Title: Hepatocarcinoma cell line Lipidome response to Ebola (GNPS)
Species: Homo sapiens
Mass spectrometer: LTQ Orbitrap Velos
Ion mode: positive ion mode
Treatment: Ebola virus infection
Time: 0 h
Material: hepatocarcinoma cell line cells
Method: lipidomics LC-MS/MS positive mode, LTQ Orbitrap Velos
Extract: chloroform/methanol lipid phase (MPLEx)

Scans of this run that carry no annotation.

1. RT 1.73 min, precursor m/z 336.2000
	96.894 10
	101.019 8
	123.127 11
	222.154 13
	248.218 10
	276.216 11
	278.275 8
	300.229 10
	318.225 100
	319.229 24

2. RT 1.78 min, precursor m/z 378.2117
	99.078 74
	101.057 24
	113.136 43
	115.091 38
	141.145 25
	157.073 26
	248.247 49
	359.281 24
	360.351 100
	361.273 53

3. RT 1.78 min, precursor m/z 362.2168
	95.120 8
	101.094 15
	115.094 10
	123.108 8
	157.114 20
	215.210 7
	232.247 8
	327.032 11
	344.414 28
	345.220 100

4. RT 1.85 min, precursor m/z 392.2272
	99.065 31
	113.072 36
	123.017 16
	157.030 27
	329.352 14
	332.309 12
	341.280 15
	357.320 33
	374.319 80
	375.240 100

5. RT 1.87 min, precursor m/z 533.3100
	403.223 24
	445.324 20
	473.368 38
	475.311 16
	497.438 10
	498.414 20
	515.442 100
	516.427 34
	521.973 13
	524.953 29

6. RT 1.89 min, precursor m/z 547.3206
	417.249 29
	449.170 15
	487.264 34
	489.486 20
	503.405 15
	511.195 20
	512.268 18
	528.556 25
	529.363 100
	530.354 48

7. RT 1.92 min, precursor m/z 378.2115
	98.994 100
	115.153 34
	141.125 26
	142.089 24
	155.185 22
	157.110 49
	248.204 52
	359.443 26
	360.320 95
	361.257 73

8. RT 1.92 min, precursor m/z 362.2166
	97.046 16
	99.081 21
	101.110 12
	111.090 14
	113.084 23
	115.028 14
	157.156 20
	327.262 17
	344.265 27
	345.176 100

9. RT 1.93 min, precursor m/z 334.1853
	99.054 20
	101.138 25
	109.118 20
	113.093 24
	115.079 21
	157.046 21
	169.092 28
	171.045 21
	316.216 76
	317.174 100

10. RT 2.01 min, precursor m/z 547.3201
	417.238 66
	427.304 16
	459.419 23
	487.217 35
	489.338 15
	511.483 22
	512.389 23
	528.422 17
	529.352 100
	530.321 61

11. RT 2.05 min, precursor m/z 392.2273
	97.134 24
	113.155 26
	115.121 19
	157.141 25
	329.226 20
	356.370 16
	357.217 35
	373.398 22
	374.359 99
	375.226 100

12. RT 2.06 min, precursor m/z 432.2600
	113.131 7
	123.109 7
	153.058 5
	157.142 5
	302.231 10
	355.258 7
	381.250 7
	397.342 16
	414.363 13
	415.276 100

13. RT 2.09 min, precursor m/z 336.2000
	111.070 9
	123.137 9
	157.115 8
	204.155 8
	222.209 13
	278.236 10
	300.323 11
	317.362 8
	318.253 100
	319.248 50

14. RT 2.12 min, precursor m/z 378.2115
	97.098 65
	99.116 71
	111.152 24
	113.137 60
	115.080 53
	141.137 48
	157.135 59
	248.184 51
	360.303 100
	361.273 44

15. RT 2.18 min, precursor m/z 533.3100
	133.129 19
	403.383 18
	445.385 24
	473.372 24
	475.397 18
	489.337 21
	498.375 25
	515.406 100
	516.336 50
	524.870 43

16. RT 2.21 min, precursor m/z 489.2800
	133.026 22
	177.136 22
	239.266 15
	383.239 13
	401.251 27
	445.410 29
	454.255 14
	471.378 100
	472.288 67
	480.981 54

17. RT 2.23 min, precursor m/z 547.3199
	417.347 26
	427.183 14
	459.424 11
	487.385 17
	489.312 22
	511.429 13
	512.366 20
	528.578 13
	529.432 100
	530.353 56

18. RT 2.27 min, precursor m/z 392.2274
	97.130 18
	99.048 28
	113.132 25
	123.021 19
	157.132 26
	356.343 18
	357.149 32
	373.252 30
	374.303 100
	375.188 97

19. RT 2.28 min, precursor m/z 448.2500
	99.109 13
	115.051 13
	123.065 11
	169.050 24
	318.271 27
	381.234 10
	413.204 28
	429.343 14
	430.484 31
	431.207 100

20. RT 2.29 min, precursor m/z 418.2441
	123.078 10
	299.007 9
	342.269 9
	359.161 11
	361.273 9
	383.311 9
	384.224 11
	401.291 100
	402.298 57
	410.476 9

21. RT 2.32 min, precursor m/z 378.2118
	97.047 49
	99.068 58
	113.079 41
	123.062 50
	141.168 27
	157.130 33
	248.238 31
	343.334 25
	360.141 100
	361.256 65

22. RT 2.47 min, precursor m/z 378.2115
	97.123 75
	99.110 91
	113.122 66
	115.052 67
	123.118 79
	141.131 61
	157.127 59
	248.248 63
	360.222 100
	361.172 77

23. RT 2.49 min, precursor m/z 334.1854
	101.139 37
	113.066 22
	115.142 30
	149.123 28
	169.149 28
	171.151 30
	242.956 15
	276.207 16
	316.342 90
	317.205 100

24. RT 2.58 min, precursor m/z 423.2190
	293.181 21
	309.199 20
	323.158 18
	335.238 22
	363.130 39
	365.171 18
	377.274 20
	387.291 16
	405.315 100
	414.811 16

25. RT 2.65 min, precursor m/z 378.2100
	97.125 67
	113.071 43
	115.001 100
	157.111 53
	248.265 64
	289.204 44
	318.274 34
	359.296 57
	360.365 93
	361.238 72

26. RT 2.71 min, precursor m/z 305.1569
	191.142 14
	231.096 10
	245.151 21
	259.228 13
	263.262 8
	269.252 17
	270.152 8
	273.111 10
	287.176 100
	288.258 9

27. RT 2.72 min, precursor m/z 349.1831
	123.120 12
	235.134 20
	249.221 22
	261.194 26
	289.145 41
	291.094 30
	303.251 12
	305.273 14
	331.289 100
	332.265 11

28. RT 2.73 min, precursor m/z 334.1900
	97.065 100
	99.044 67
	100.016 40
	101.059 72
	113.060 59
	115.075 61
	169.087 63
	174.025 45
	186.912 64
	215.129 42

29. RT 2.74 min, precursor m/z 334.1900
	115.152 23
	123.136 21
	149.190 18
	157.135 27
	167.186 18
	169.181 37
	271.315 22
	299.163 26
	316.214 72
	317.198 100

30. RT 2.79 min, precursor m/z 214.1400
	123.126 23
	139.112 13
	153.177 15
	154.140 14
	156.017 10
	169.206 15
	171.133 14
	182.171 9
	196.143 100
	197.207 47
